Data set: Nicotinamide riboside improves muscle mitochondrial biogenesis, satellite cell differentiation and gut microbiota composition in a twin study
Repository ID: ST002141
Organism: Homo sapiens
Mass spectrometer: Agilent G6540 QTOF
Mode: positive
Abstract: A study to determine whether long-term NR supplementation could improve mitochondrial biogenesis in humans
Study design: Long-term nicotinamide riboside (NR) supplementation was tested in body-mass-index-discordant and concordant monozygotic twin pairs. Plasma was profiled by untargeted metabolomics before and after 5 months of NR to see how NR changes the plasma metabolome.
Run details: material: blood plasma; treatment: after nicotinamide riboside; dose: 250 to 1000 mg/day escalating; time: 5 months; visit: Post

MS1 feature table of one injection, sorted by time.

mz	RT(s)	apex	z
312.361	403	3.9e2	-
395.997	403	4.9e2	-
402.981	403	4.5e2	-
189.088	404	1.5e3	-
261.119	404	9.6e2	-
585.074	404	8.1e2	-
562.085	404	7.8e2	-
595.047	404	6.6e2	-
171.076	404	6.6e2	-
513.418	404	4.8e2	-
563.088	404	1.1e3	-
262.141	404	7.0e2	-
584.066	404	6.3e2	-
420.997	404	5.9e2	-
237.233	404	4.3e2	-
116.070	405	4.9e2	-
261.046	405	4.7e2	-
497.425	405	4.7e2	-
340.354	405	4.3e2	-
114.091	405	4.0e2	-
483.409	406	8.8e2	-
358.093	406	5.1e2	-
409.369	406	4.9e2	-
103.049	406	4.7e2	-
395.355	406	6.1e2	-
125.986	406	5.4e2	-
225.128	407	5.1e2	-
377.324	407	4.6e2	-
325.200	407	4.1e2	-
419.998	407	1.4e3	-
225.132	408	5.2e2	-
211.087	408	4.8e2	-
195.148	408	4.4e2	-
244.192	409	9.1e2	-
223.989	409	6.4e2	-
165.109	409	4.8e2	-
182.986	409	8.5e2	-
600.467	409	6.8e2	-
145.985	409	6.6e2	-
389.975	409	5.9e2	-
351.330	409	4.6e2	-
420.959	409	4.5e2	-
923.013	410	1.1e3	-
205.082	410	9.3e2	-
336.322	410	6.6e2	-
311.313	411	6.2e2	-
162.113	411	5.5e2	-
257.221	411	5.1e2	-
116.070	411	4.0e2	-
90.935	411	3.8e2	-
181.131	411	4.1e2	-
226.180	412	6.4e2	-
179.126	412	4.4e2	-
377.330	412	4.0e2	-
104.070	412	1.4e3	-
378.325	412	4.8e2	-
384.404	412	4.3e2	-
227.175	413	8.3e2	-
367.995	413	7.9e2	-
391.339	413	4.1e2	-
308.091	413	3.8e2	-
469.972	413	3.7e2	-
490.947	414	5.5e2	-
243.289	414	4.3e2	-
485.994	414	9.4e2	-
279.159	414	3.9e2	-
468.966	415	7.6e2	-
199.131	415	6.7e2	-
276.199	415	5.4e2	-
123.055	415	4.4e2	-
746.969	415	4.2e2	-
141.103	415	4.0e2	-
105.954	415	1.6e3	-
143.117	415	7.9e2	-
316.321	415	6.9e2	-
137.071	416	4.6e2	-
123.085	417	1.3e3	-
145.077	417	5.6e2	-
157.133	417	4.3e2	-
239.149	417	3.9e2	-
132.102	417	1.1e3	-
195.184	417	5.2e2	-
237.234	417	5.1e2	-
644.493	417	4.8e2	-
409.373	417	3.9e2	-
524.069	418	7.2e2	-
534.042	418	7.1e2	1
395.354	418	6.2e2	-
524.066	418	1.1e3	-
365.065	418	9.9e2	-
227.174	418	6.8e2	-
240.030	418	6.6e2	-
111.055	418	6.5e2	-
203.064	418	5.7e2	-
556.026	418	4.5e2	-
571.463	418	3.9e2	-
497.422	418	3.8e2	-
502.086	419	1.6e3	1
200.041	419	1.3e3	-
373.067	419	9.6e2	-
689.110	419	6.5e2	-
349.093	419	4.8e2	-
130.087	420	7.6e2	-
387.047	420	6.4e2	-
259.025	420	4.4e2	-
523.060	420	4.0e2	-
136.112	420	8.0e2	-
217.999	420	6.9e2	-
628.501	420	4.4e2	-
210.160	420	4.0e2	-
193.144	422	5.5e2	-
145.985	422	4.9e2	-
282.278	422	3.8e2	-
199.134	423	6.4e2	-
312.325	423	5.8e2	-
378.320	423	3.8e2	-
126.102	423	6.7e2	-
136.049	423	4.8e2	-
675.674	423	3.9e2	-
435.321	424	9.9e2	-
229.199	424	5.7e2	-
239.151	424	4.6e2	-
195.147	424	3.9e2	-
130.159	425	1.9e3	-
139.049	425	5.0e2	-
381.342	425	4.1e2	-
157.170	426	5.6e2	-
145.075	426	5.6e2	-
367.992	426	5.0e2	-
171.149	426	4.6e2	-
162.114	426	4.0e2	-
436.339	426	1.2e3	-
244.190	426	9.1e2	-
428.383	426	4.8e2	-
90.935	427	4.1e2	-
186.982	427	4.0e2	-
104.071	428	1.5e3	-
184.986	428	8.3e2	-
395.357	428	5.5e2	-
205.153	428	4.5e2	-
130.098	429	9.1e2	-
208.133	429	8.6e2	-
371.212	429	8.0e2	-
158.092	429	6.4e2	-
165.111	429	4.0e2	-
116.070	429	1.6e3	-
199.131	429	6.4e2	-
308.293	429	5.6e2	-
203.066	431	6.4e2	-
312.362	431	6.3e2	-
172.956	431	6.2e2	-
147.983	431	4.2e2	-
182.985	432	1.0e3	-
114.064	432	3.9e2	-
675.672	433	4.7e2	-
333.302	433	4.4e2	-
348.019	433	6.2e2	-
384.405	433	4.2e2	-
391.340	433	3.9e2	-
147.076	434	6.5e2	-
708.505	434	6.4e2	-
279.160	434	4.3e2	-
227.169	434	5.6e2	-
229.199	434	5.1e2	-
162.126	434	4.7e2	-
103.050	434	4.1e2	-
340.348	434	4.0e2	-
312.324	434	4.0e2	-
185.127	434	3.9e2	-
664.457	435	7.5e2	-
614.483	435	6.6e2	-
538.536	435	4.4e2	-
214.252	435	3.8e2	-
239.148	436	5.8e2	-
584.471	436	5.7e2	-
157.133	436	5.0e2	-
515.103	437	5.9e2	-
658.508	437	5.7e2	-
84.080	437	1.6e3	-
347.138	437	1.4e3	-
199.128	437	8.2e2	-
514.095	437	6.7e2	-
162.112	437	4.0e2	-
428.380	437	4.0e2	-
266.222	437	3.8e2	-
129.102	438	1.5e3	-
382.379	438	1.2e3	-
169.094	438	6.2e2	-
242.222	439	4.6e2	-
251.187	439	5.6e2	-
469.392	440	6.2e2	-
165.111	440	4.4e2	-
336.319	440	6.1e2	-
70.065	441	2.0e3	-
145.076	441	5.5e2	-
413.267	442	4.3e2	-
203.064	442	4.2e2	-
237.232	442	5.0e2	-
167.013	443	6.5e2	-
145.986	443	4.3e2	-
125.986	444	6.9e2	-
114.091	444	4.9e2	-
377.326	444	5.1e2	-
90.935	444	4.8e2	-
225.132	444	4.8e2	-
141.959	445	1.2e3	-
272.233	445	4.9e2	-
340.349	445	4.6e2	-
212.143	445	6.2e2	-
437.345	445	5.3e2	-
149.023	446	9.0e2	-
243.287	446	5.8e2	-
289.293	446	5.3e2	-
644.493	446	4.8e2	-
131.929	446	4.3e2	-
112.039	447	4.6e2	-
172.956	447	5.3e2	-
64.016	448	1.5e3	-
199.130	448	6.8e2	-
316.321	448	6.5e2	-
384.402	448	6.3e2	-
322.286	448	4.2e2	-
193.142	449	6.5e2	-
139.049	449	4.0e2	-
182.985	450	1.3e3	-
282.281	450	4.0e2	-
103.050	450	3.8e2	-
538.539	450	4.2e2	-
279.157	450	3.8e2	-
203.064	451	5.1e2	-
242.224	451	4.3e2	-
359.007	453	9.9e2	-
376.994	453	8.8e2	-
136.112	453	8.1e2	-
357.009	453	1.8e3	-
364.345	453	7.3e2	-
226.179	453	5.0e2	-
162.127	453	4.9e2	-
123.055	453	4.1e2	-
225.130	454	6.0e2	-
675.676	454	4.0e2	-
195.185	455	5.0e2	-
453.398	455	4.6e2	-
110.009	456	2.0e3	-
265.016	456	5.7e2	-
311.970	456	5.3e2	-
285.972	456	5.0e2	-
111.010	456	4.4e2	-
239.017	456	1.5e3	-
197.990	456	1.0e3	-
223.990	456	1.0e3	-
439.384	456	7.1e2	-
658.509	456	5.2e2	-
229.199	456	5.0e2	-
350.017	457	1.2e3	-
226.159	457	7.5e2	-
112.006	457	7.5e2	-
240.016	457	6.9e2	-
312.326	457	4.7e2	-
223.216	457	3.9e2	-
167.010	458	4.5e2	-
141.102	459	4.6e2	-
391.340	459	3.8e2	-
540.449	459	7.0e2	-
377.328	460	4.5e2	-
469.392	460	4.1e2	-
266.223	460	4.0e2	-
210.159	460	3.9e2	-
147.984	460	3.8e2	-
308.293	461	7.6e2	-
353.011	461	6.1e2	-
115.086	461	4.7e2	-
371.000	461	1.8e3	-
699.024	461	1.0e3	-
372.996	461	9.0e2	-
556.441	461	6.5e2	-
156.077	462	6.4e2	-
384.401	462	5.6e2	-
419.316	462	4.1e2	-
354.336	462	5.5e2	-
316.321	462	4.2e2	-
168.123	463	6.3e2	-
111.054	463	4.7e2	-
171.149	463	4.6e2	-
707.489	463	4.5e2	-
351.329	463	4.3e2	-
172.956	464	6.8e2	-
199.132	464	4.8e2	-
157.170	464	3.9e2	-
279.157	464	4.2e2	-
708.509	465	5.6e2	-
168.121	465	4.6e2	-
358.367	465	4.3e2	-
156.112	466	3.9e2	-
377.325	466	3.8e2	-
312.360	467	7.6e2	-
147.983	467	5.1e2	-
193.144	467	4.8e2	-
145.985	467	6.7e2	-
398.374	467	4.1e2	-
584.476	468	4.2e2	-
166.122	469	5.2e2	-
142.948	469	4.9e2	-
226.161	470	5.3e2	-
364.340	470	6.5e2	-
385.350	470	4.4e2	-
340.348	471	4.2e2	-
239.083	471	3.8e2	-
193.142	472	8.5e2	-
272.234	472	4.7e2	-
181.134	472	4.5e2	-
336.322	472	7.5e2	-
346.009	472	6.2e2	-
439.386	472	4.0e2	-
152.118	473	6.9e2	-
125.986	473	6.5e2	-
237.234	473	5.7e2	-
428.338	473	5.6e2	-
90.935	473	5.4e2	-
157.170	473	4.0e2	-
225.132	474	7.1e2	-
103.050	474	5.4e2	-
513.418	474	3.8e2	-
664.461	475	6.6e2	-
437.346	475	5.8e2	-
111.055	475	4.6e2	-
243.028	475	7.2e2	-
147.076	475	4.4e2	-
263.012	476	9.6e2	-
244.191	476	9.4e2	-
214.253	476	4.4e2	-
381.877	477	9.9e2	-
308.914	477	8.2e2	-
137.071	477	7.5e2	-
364.344	477	6.4e2	-
123.055	477	4.9e2	-
628.497	477	4.9e2	-
157.133	477	4.8e2	-
382.882	477	1.9e3	-
366.910	477	1.2e3	-
675.676	477	1.1e3	-
394.165	477	1.0e3	-
276.196	477	9.4e2	-
350.932	477	8.8e2	-
450.888	477	7.6e2	-
160.060	477	7.4e2	-
235.093	477	7.0e2	-
465.927	477	6.8e2	-
243.287	477	5.5e2	-
205.083	477	4.8e2	-
386.832	477	3.9e2	-
142.938	478	1.0e3	-
146.081	478	4.7e2	-
112.039	478	4.6e2	-
491.811	478	4.1e2	-
227.174	478	7.6e2	-
199.129	478	5.4e2	-
276.964	478	5.0e2	-
419.317	478	4.6e2	-
378.324	479	4.0e2	-
226.158	480	8.3e2	-
202.998	480	6.1e2	-
229.200	480	5.3e2	-
358.093	480	4.5e2	-
262.889	480	4.6e2	-
340.351	480	4.4e2	-
208.133	481	5.6e2	-
439.381	481	5.5e2	-
234.948	481	4.3e2	-
300.201	481	4.3e2	-
358.368	482	4.9e2	-
708.509	482	4.8e2	-
137.070	483	3.9e2	-
226.182	483	4.7e2	-
354.338	484	3.9e2	-
165.112	484	6.6e2	-
193.142	484	6.6e2	-
322.285	485	5.3e2	-
658.510	485	4.4e2	-
276.194	486	8.4e2	-
279.160	486	7.0e2	-
239.149	486	6.1e2	-
312.361	486	5.5e2	-
136.051	486	4.2e2	-
123.057	486	3.8e2	-
199.129	486	7.8e2	-
212.146	487	6.9e2	-
157.170	487	5.6e2	-
359.903	488	1.5e3	-
386.862	488	8.1e2	-
307.911	488	6.7e2	-
129.979	488	4.5e2	-
438.803	488	4.2e2	-
195.184	488	3.8e2	-
552.793	488	7.3e2	-
193.975	488	7.1e2	-
296.970	488	4.7e2	-
318.877	489	2.4e3	-
448.834	489	2.2e3	-
385.902	489	2.0e3	-
